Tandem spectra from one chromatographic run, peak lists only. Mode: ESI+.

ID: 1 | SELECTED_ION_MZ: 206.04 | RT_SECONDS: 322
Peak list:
83.046 (40%); 91.057 (42%); 102.062 (11%); 136.083 (26%); 145.083 (100%); 160.112 (14%)
//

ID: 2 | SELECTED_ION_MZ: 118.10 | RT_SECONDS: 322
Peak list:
55.934 (14%); 56.942 (3%); 58.065 (100%); 59.073 (16%); 71.929 (24%); 72.937 (58%); 76.931 (5%); 89.939 (11%)
//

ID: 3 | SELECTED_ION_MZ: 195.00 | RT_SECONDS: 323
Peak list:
53.940 (8%); 79.052 (20%); 92.047 (11%); 101.059 (11%); 149.079 (81%); 149.108 (54%); 163.069 (100%)
//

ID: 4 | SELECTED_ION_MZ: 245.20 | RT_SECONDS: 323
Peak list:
147.044 (100%)
//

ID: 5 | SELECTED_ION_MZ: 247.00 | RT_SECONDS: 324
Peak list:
101.063 (18%); 126.998 (41%); 129.065 (62%); 183.102 (74%); 189.031 (100%)
//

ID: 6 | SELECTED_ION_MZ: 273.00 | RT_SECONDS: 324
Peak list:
79.052 (58%); 151.024 (100%); 169.034 (85%); 172.861 (21%)
//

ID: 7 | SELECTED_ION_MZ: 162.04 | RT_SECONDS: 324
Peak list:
70.064 (17%); 73.029 (100%); 103.041 (6%); 116.053 (11%); 116.070 (37%); 144.063 (10%)
//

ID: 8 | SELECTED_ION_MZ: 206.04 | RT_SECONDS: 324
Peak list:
55.053 (9%); 56.056 (13%); 84.052 (8%); 101.059 (24%); 102.061 (18%); 112.048 (23%); 117.059 (9%); 118.064 (13%); 130.064 (36%); 131.075 (43%);
132.080 (10%); 144.084 (17%); 160.111 (100%); 188.105 (35%)
//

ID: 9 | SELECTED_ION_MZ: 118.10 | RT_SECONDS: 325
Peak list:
55.934 (26%); 58.064 (100%); 59.073 (37%); 59.934 (4%); 71.928 (27%); 72.937 (66%); 76.930 (6%); 89.941 (23%)
//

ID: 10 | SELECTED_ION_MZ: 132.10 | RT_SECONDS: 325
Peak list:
51.025 (35%); 55.932 (14%); 56.933 (16%); 58.065 (9%); 62.929 (19%); 71.931 (23%); 72.935 (60%); 73.939 (28%); 77.039 (67%); 86.094 (23%);
90.903 (100%); 104.050 (30%); 105.038 (14%); 118.908 (10%)
//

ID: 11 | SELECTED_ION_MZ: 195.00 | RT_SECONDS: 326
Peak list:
89.058 (47%); 107.047 (39%); 121.080 (83%); 149.050 (31%); 149.061 (46%); 149.077 (92%); 163.071 (32%); 177.111 (100%)
//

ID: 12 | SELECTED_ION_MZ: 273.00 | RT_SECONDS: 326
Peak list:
55.932 (6%); 144.078 (20%); 170.023 (100%); 189.988 (47%)
//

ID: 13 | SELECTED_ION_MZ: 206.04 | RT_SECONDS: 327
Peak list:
84.051 (8%); 112.052 (14%); 120.085 (15%); 132.080 (15%); 145.089 (21%); 160.113 (100%)
//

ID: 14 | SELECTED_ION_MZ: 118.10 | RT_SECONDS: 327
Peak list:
55.934 (19%); 58.065 (100%); 59.073 (32%); 59.928 (3%); 71.929 (19%); 72.937 (54%); 89.941 (18%)
//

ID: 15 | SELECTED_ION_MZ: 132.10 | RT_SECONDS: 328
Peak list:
51.024 (20%); 55.934 (13%); 56.050 (9%); 62.930 (17%); 71.929 (12%); 72.936 (37%); 73.938 (15%); 77.039 (61%); 86.095 (17%); 89.938 (22%);
90.902 (100%); 90.939 (24%); 104.050 (17%); 105.033 (10%)
//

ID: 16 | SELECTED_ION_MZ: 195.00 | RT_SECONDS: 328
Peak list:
70.063 (22%); 107.086 (81%); 136.046 (30%); 152.058 (64%); 164.064 (100%)
//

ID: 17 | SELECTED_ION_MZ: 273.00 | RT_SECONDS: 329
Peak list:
120.971 (16%); 134.992 (13%); 136.973 (12%); 138.981 (11%); 148.996 (11%); 162.986 (20%); 180.998 (42%); 191.017 (26%); 193.028 (25%); 195.011 (16%);
219.006 (12%); 237.020 (96%); 255.033 (100%); 255.066 (14%)
//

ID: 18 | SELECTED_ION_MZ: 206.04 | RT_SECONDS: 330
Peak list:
68.058 (12%); 73.031 (12%); 91.052 (27%); 117.061 (70%); 118.059 (31%); 160.099 (27%); 160.111 (100%)
//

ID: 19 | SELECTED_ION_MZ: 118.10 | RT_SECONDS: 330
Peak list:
55.934 (19%); 56.941 (4%); 58.066 (100%); 58.946 (3%); 59.073 (22%); 71.930 (16%); 72.937 (78%); 72.958 (2%); 76.932 (4%); 89.939 (14%)
//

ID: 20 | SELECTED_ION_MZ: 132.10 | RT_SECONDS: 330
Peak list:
50.018 (4%); 51.021 (33%); 55.936 (8%); 56.935 (4%); 62.930 (8%); 71.927 (11%); 72.935 (48%); 73.939 (13%); 77.038 (74%); 86.093 (23%);
89.939 (5%); 90.902 (100%); 90.946 (9%); 105.034 (10%)
//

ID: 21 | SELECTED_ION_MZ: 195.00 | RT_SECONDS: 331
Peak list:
91.055 (16%); 92.049 (59%); 136.048 (19%); 149.074 (100%); 163.066 (21%); 163.078 (58%)
//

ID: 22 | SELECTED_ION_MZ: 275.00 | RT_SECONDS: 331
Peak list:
55.934 (23%); 70.067 (13%); 113.936 (17%); 116.074 (100%); 129.056 (88%); 155.963 (58%); 186.969 (95%); 233.991 (95%)
//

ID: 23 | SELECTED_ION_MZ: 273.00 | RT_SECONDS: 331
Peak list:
120.973 (10%); 164.876 (8%); 168.953 (16%); 191.012 (17%); 255.030 (100%)
//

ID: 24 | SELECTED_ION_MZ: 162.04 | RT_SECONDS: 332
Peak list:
55.934 (8%); 70.067 (21%); 73.029 (100%); 98.963 (6%); 99.971 (13%); 116.069 (41%); 116.079 (13%); 118.063 (4%); 144.062 (2%)
//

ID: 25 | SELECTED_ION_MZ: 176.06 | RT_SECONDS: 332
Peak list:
55.937 (100%)
//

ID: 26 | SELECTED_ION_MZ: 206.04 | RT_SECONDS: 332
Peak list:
56.059 (12%); 73.028 (21%); 91.059 (16%); 102.060 (33%); 105.072 (34%); 111.043 (9%); 118.066 (53%); 131.066 (28%); 144.072 (30%); 160.107 (100%);
160.117 (31%); 188.102 (67%)
//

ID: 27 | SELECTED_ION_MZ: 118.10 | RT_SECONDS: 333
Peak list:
55.935 (18%); 58.065 (100%); 59.072 (28%); 71.928 (24%); 72.937 (63%); 76.930 (7%); 89.940 (18%); 100.940 (5%)
//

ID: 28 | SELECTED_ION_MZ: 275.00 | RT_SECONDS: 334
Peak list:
111.044 (32%); 127.957 (45%); 129.051 (11%); 143.082 (48%); 173.958 (53%); 187.977 (55%); 233.988 (100%); 257.130 (48%)
//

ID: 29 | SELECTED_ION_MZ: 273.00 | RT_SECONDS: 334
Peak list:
96.982 (33%); 156.139 (28%); 159.010 (11%); 161.030 (28%); 188.041 (100%); 227.076 (59%); 232.031 (94%); 246.143 (26%)
//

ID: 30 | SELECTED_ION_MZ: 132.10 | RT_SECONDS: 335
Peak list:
51.022 (34%); 55.936 (34%); 56.935 (3%); 62.928 (46%); 71.927 (10%); 72.931 (7%); 72.936 (36%); 73.936 (25%); 73.940 (7%); 77.040 (100%);
86.096 (11%); 90.903 (99%); 104.047 (18%); 105.034 (20%)
//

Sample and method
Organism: Mus musculus
Acquired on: ABI Sciex 5600 TripleTOF
Genotype: Ahr heterozygous (Ahr+/-)
Material: serum
Treatment: none (chow diet)
Data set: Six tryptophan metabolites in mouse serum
